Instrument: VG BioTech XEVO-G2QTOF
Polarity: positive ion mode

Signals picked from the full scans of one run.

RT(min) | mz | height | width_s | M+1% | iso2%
4.64 | 133.101 | 5.8e2 | 2 | - | -
4.64 | 225.113 | 3.8e2 | 1 | - | -
4.64 | 128.953 | 3.7e2 | 1 | - | -
4.64 | 159.964 | 2.7e2 | 2 | - | -
4.65 | 158.002 | 3.5e2 | 2 | - | -
4.65 | 149.045 | 2.8e2 | 2 | - | -
4.65 | 179.107 | 2.6e2 | 3 | - | -
4.65 | 171.994 | 2.9e2 | 2 | - | -
4.66 | 161.095 | 2.8e2 | 2 | - | -
4.66 | 502.166 | 6.2e2 | 1 | - | -
4.67 | 593.194 | 2.9e2 | 1 | - | -
4.67 | 207.102 | 4.4e2 | 3 | - | -
4.67 | 141.958 | 3.9e2 | 1 | - | -
4.67 | 577.176 | 4.8e2 | 1 | - | -
4.67 | 222.101 | 4.3e2 | 1 | - | -
4.68 | 182.984 | 3.3e2 | 2 | - | -
4.68 | 593.182 | 3.2e2 | 1 | - | -
4.68 | 113.963 | 3.0e2 | 1 | - | -
4.68 | 592.173 | 4.7e2 | 1 | - | -
4.68 | 1202.393 | 4.4e2 | 1 | - | -
4.68 | 647.114 | 4.3e2 | 1 | - | -
4.68 | 610.208 | 3.5e2 | 1 | - | -
4.68 | 384.147 | 2.7e2 | 1 | - | -
4.68 | 502.173 | 3.5e2 | 1 | - | -
4.68 | 158.004 | 5.1e2 | 2 | - | -
4.68 | 128.950 | 3.3e2 | 2 | - | -
4.68 | 207.140 | 4.9e2 | 1 | - | -
4.69 | 222.097 | 5.0e2 | 1 | - | -
4.69 | 541.190 | 3.6e2 | 3 | 22 | -
4.69 | 631.139 | 3.1e2 | 1 | - | -
4.69 | 279.088 | 2.6e2 | 1 | - | -
4.69 | 199.986 | 4.0e2 | 1 | - | -
4.69 | 182.986 | 3.3e2 | 2 | - | -
4.70 | 169.977 | 2.8e2 | 2 | - | -
4.70 | 207.137 | 6.0e2 | 2 | - | -
4.70 | 192.068 | 4.8e2 | 1 | - | -
4.70 | 192.064 | 4.3e2 | 3 | - | -
4.71 | 236.169 | 3.0e2 | 1 | - | -
4.72 | 207.140 | 3.6e2 | 1 | - | -
4.72 | 154.990 | 3.0e2 | 1 | - | -
4.72 | 236.171 | 2.7e2 | 1 | - | -
4.74 | 236.167 | 2.9e2 | 2 | - | -
4.74 | 186.962 | 2.9e2 | 1 | - | -
4.75 | 128.950 | 3.1e2 | 1 | - | -
4.76 | 205.121 | 3.5e2 | 2 | - | -
4.76 | 576.180 | 3.3e2 | 1 | - | -
4.76 | 205.125 | 3.0e2 | 1 | - | -
4.76 | 647.138 | 2.8e2 | 1 | - | -
4.76 | 112.018 | 4.6e2 | 1 | - | -
4.76 | 158.004 | 4.2e2 | 3 | - | -
4.77 | 610.210 | 5.6e2 | 1 | - | -
4.77 | 369.119 | 2.7e2 | 1 | - | -
4.78 | 171.146 | 2.7e2 | 1 | - | -
4.78 | 171.150 | 3.0e2 | 2 | - | -
4.79 | 182.986 | 4.8e2 | 1 | - | -
4.79 | 236.169 | 3.2e2 | 1 | - | -
4.79 | 575.177 | 5.6e2 | 2 | - | -
4.79 | 279.090 | 2.6e2 | 2 | - | -
4.80 | 159.968 | 3.1e2 | 1 | - | -
4.81 | 236.169 | 2.8e2 | 1 | - | -
4.81 | 171.994 | 3.0e2 | 3 | - | -
4.81 | 154.989 | 3.0e2 | 1 | - | -
4.81 | 647.125 | 4.1e2 | 3 | 21 | -
4.81 | 141.961 | 2.7e2 | 1 | - | -
4.82 | 128.952 | 2.9e2 | 1 | - | -
4.83 | 159.966 | 3.4e2 | 1 | - | -
4.83 | 171.991 | 2.7e2 | 4 | - | -
4.83 | 158.002 | 4.6e2 | 1 | - | -
4.83 | 647.116 | 3.4e2 | 1 | - | -
4.84 | 236.166 | 2.6e2 | 2 | - | -
4.84 | 154.990 | 3.2e2 | 1 | - | -
4.84 | 171.993 | 3.5e2 | 3 | - | -
4.84 | 113.963 | 2.7e2 | 3 | - | -
4.85 | 163.110 | 2.7e2 | 1 | - | -
4.86 | 647.126 | 3.2e2 | 1 | - | -
4.86 | 199.986 | 3.7e2 | 1 | - | -
4.87 | 236.172 | 2.9e2 | 1 | - | -
4.88 | 128.951 | 3.1e2 | 4 | - | -
4.88 | 647.122 | 3.5e2 | 1 | - | -
4.88 | 154.991 | 3.4e2 | 1 | - | -
4.88 | 191.144 | 2.7e2 | 3 | - | -
4.89 | 112.019 | 4.1e2 | 0 | - | -
4.89 | 158.003 | 3.8e2 | 3 | - | -
4.90 | 169.978 | 2.9e2 | 1 | - | -
4.90 | 647.121 | 3.2e2 | 2 | - | -
4.91 | 665.274 | 2.8e2 | 1 | - | -
4.91 | 575.174 | 3.6e2 | 3 | - | -
4.91 | 199.986 | 3.0e2 | 1 | - | -
4.92 | 351.114 | 3.3e2 | 1 | - | -
4.92 | 646.089 | 2.6e2 | 0 | - | -
4.93 | 130.965 | 5.8e2 | 2 | - | -
4.93 | 593.182 | 3.4e2 | 1 | - | -
4.93 | 793.322 | 5.6e2 | 2 | 62 | -
4.93 | 199.988 | 2.7e2 | 2 | - | -
4.93 | 794.318 | 2.7e2 | 1 | - | -
4.94 | 793.338 | 4.5e2 | 1 | - | -
4.94 | 141.958 | 4.4e2 | 5 | - | -
4.94 | 809.313 | 3.9e2 | 1 | 69 | -
4.94 | 113.963 | 3.3e2 | 1 | - | -
4.94 | 208.068 | 4.6e2 | 1 | - | -
4.94 | 647.125 | 3.5e2 | 2 | - | -
4.94 | 171.990 | 2.9e2 | 1 | - | -
4.94 | 592.178 | 4.9e2 | 2 | - | -
4.94 | 182.984 | 4.5e2 | 3 | - | -
4.94 | 171.995 | 2.8e2 | 1 | - | -
4.95 | 191.143 | 3.4e2 | 2 | - | -
4.95 | 112.017 | 4.4e2 | 1 | - | -
4.95 | 111.521 | 3.1e2 | 1 | - | -
4.95 | 351.121 | 2.8e2 | 1 | - | -
4.95 | 184.984 | 2.8e2 | 1 | - | -
4.96 | 647.113 | 3.4e2 | 1 | - | -
4.96 | 457.206 | 3.9e2 | 3 | - | -
4.97 | 209.154 | 5.1e2 | 2 | - | -
4.97 | 370.116 | 4.9e2 | 1 | - | -
4.97 | 335.060 | 3.7e2 | 2 | - | -
4.97 | 236.166 | 4.1e2 | 1 | - | -
4.97 | 169.977 | 3.2e2 | 1 | - | -
4.98 | 141.958 | 4.4e2 | 2 | - | -
4.98 | 575.173 | 2.8e2 | 1 | - | -
4.99 | 154.990 | 3.0e2 | 1 | - | -
4.99 | 199.988 | 3.3e2 | 3 | - | -
5.01 | 647.124 | 3.6e2 | 3 | - | -
5.02 | 141.959 | 4.9e2 | 2 | - | -
5.02 | 128.948 | 3.8e2 | 1 | - | -
5.03 | 186.222 | 3.0e2 | 1 | - | -
5.03 | 113.963 | 2.7e2 | 1 | - | -
5.03 | 457.205 | 6.2e2 | 1 | 23 | -
5.03 | 128.951 | 5.4e2 | 2 | - | -
5.04 | 154.990 | 3.5e2 | 2 | - | -
5.04 | 421.189 | 2.9e2 | 2 | - | -
5.04 | 229.138 | 2.7e2 | 1 | - | -
5.04 | 158.002 | 3.8e2 | 5 | - | -
5.04 | 209.155 | 4.3e2 | 2 | - | -
5.05 | 133.100 | 4.8e2 | 2 | - | -
5.05 | 369.120 | 3.0e2 | 1 | - | -
5.06 | 171.148 | 3.0e2 | 0 | - | -
5.06 | 171.996 | 2.9e2 | 1 | - | -
5.06 | 156.966 | 3.0e2 | 1 | - | -
5.08 | 113.964 | 2.6e2 | 2 | - | -
5.09 | 128.951 | 3.8e2 | 1 | - | -
5.10 | 620.282 | 3.0e2 | 0 | - | -
5.10 | 199.989 | 3.6e2 | 3 | - | -
5.10 | 169.976 | 3.2e2 | 3 | - | -
5.10 | 112.019 | 5.6e2 | 2 | - | -
5.10 | 225.148 | 4.4e2 | 3 | - | -
5.11 | 573.268 | 5.0e2 | 2 | - | -
5.11 | 620.289 | 4.9e2 | 2 | - | -
5.11 | 636.274 | 4.8e2 | 2 | - | -
5.11 | 620.272 | 5.3e2 | 2 | - | -
5.13 | 335.063 | 3.4e2 | 2 | - | -
5.13 | 192.051 | 3.3e2 | 3 | - | -
5.14 | 158.001 | 3.6e2 | 4 | - | -
5.14 | 207.064 | 5.4e2 | 2 | - | -
5.14 | 112.016 | 4.8e2 | 4 | - | -
5.14 | 335.065 | 2.7e2 | 4 | - | -
5.15 | 307.265 | 3.6e2 | 1 | - | -
5.15 | 171.992 | 2.9e2 | 3 | - | -
5.16 | 199.988 | 3.2e2 | 2 | - | -
5.16 | 171.149 | 4.5e2 | 4 | - | -
5.17 | 158.005 | 3.4e2 | 1 | - | -
5.17 | 325.108 | 5.7e2 | 4 | - | -
5.17 | 355.115 | 4.2e2 | 1 | - | -
5.18 | 158.001 | 2.8e2 | 1 | - | -
5.19 | 647.121 | 2.8e2 | 1 | - | -
5.19 | 156.968 | 3.7e2 | 1 | - | -
5.19 | 207.067 | 4.5e2 | 1 | - | -
5.19 | 171.994 | 3.4e2 | 1 | - | -
5.20 | 369.118 | 5.9e2 | 2 | - | -
5.20 | 113.964 | 3.7e2 | 2 | - | -
5.20 | 154.990 | 3.4e2 | 1 | - | -
5.20 | 207.064 | 4.5e2 | 2 | - | -
5.20 | 205.128 | 3.1e2 | 1 | - | -
5.20 | 158.003 | 4.2e2 | 1 | - | -
5.20 | 191.143 | 3.3e2 | 2 | - | -
5.21 | 171.151 | 2.6e2 | 1 | - | -
5.21 | 369.125 | 3.5e2 | 0 | - | -
5.22 | 141.962 | 3.1e2 | 0 | - | -
5.22 | 156.966 | 2.6e2 | 0 | - | -
5.22 | 141.958 | 3.8e2 | 3 | - | -
5.23 | 159.963 | 2.6e2 | 1 | - | -
5.23 | 110.520 | 2.6e2 | 1 | - | -
5.23 | 158.003 | 4.3e2 | 1 | - | -
5.23 | 200.995 | 2.7e2 | 0 | - | -
5.24 | 199.988 | 3.4e2 | 2 | - | -
5.25 | 113.963 | 2.6e2 | 2 | - | -
5.26 | 336.110 | 6.0e2 | 3 | 11 | -
5.26 | 342.270 | 3.0e2 | 1 | - | -
5.26 | 156.967 | 3.0e2 | 1 | - | -
5.26 | 158.007 | 2.8e2 | 2 | - | -
5.26 | 543.205 | 2.8e2 | 1 | - | -
5.26 | 279.094 | 2.7e2 | 1 | - | -
5.27 | 141.960 | 3.4e2 | 2 | - | -
5.27 | 575.179 | 2.9e2 | 1 | - | -
5.27 | 117.938 | 2.6e2 | 1 | - | -
5.28 | 336.106 | 5.2e2 | 1 | 26 | -
5.28 | 159.966 | 2.9e2 | 3 | - | -
5.28 | 543.209 | 4.4e2 | 1 | - | -
5.29 | 184.986 | 2.6e2 | 2 | - | -
5.29 | 139.986 | 2.9e2 | 0 | - | -
5.29 | 182.985 | 4.3e2 | 5 | - | -
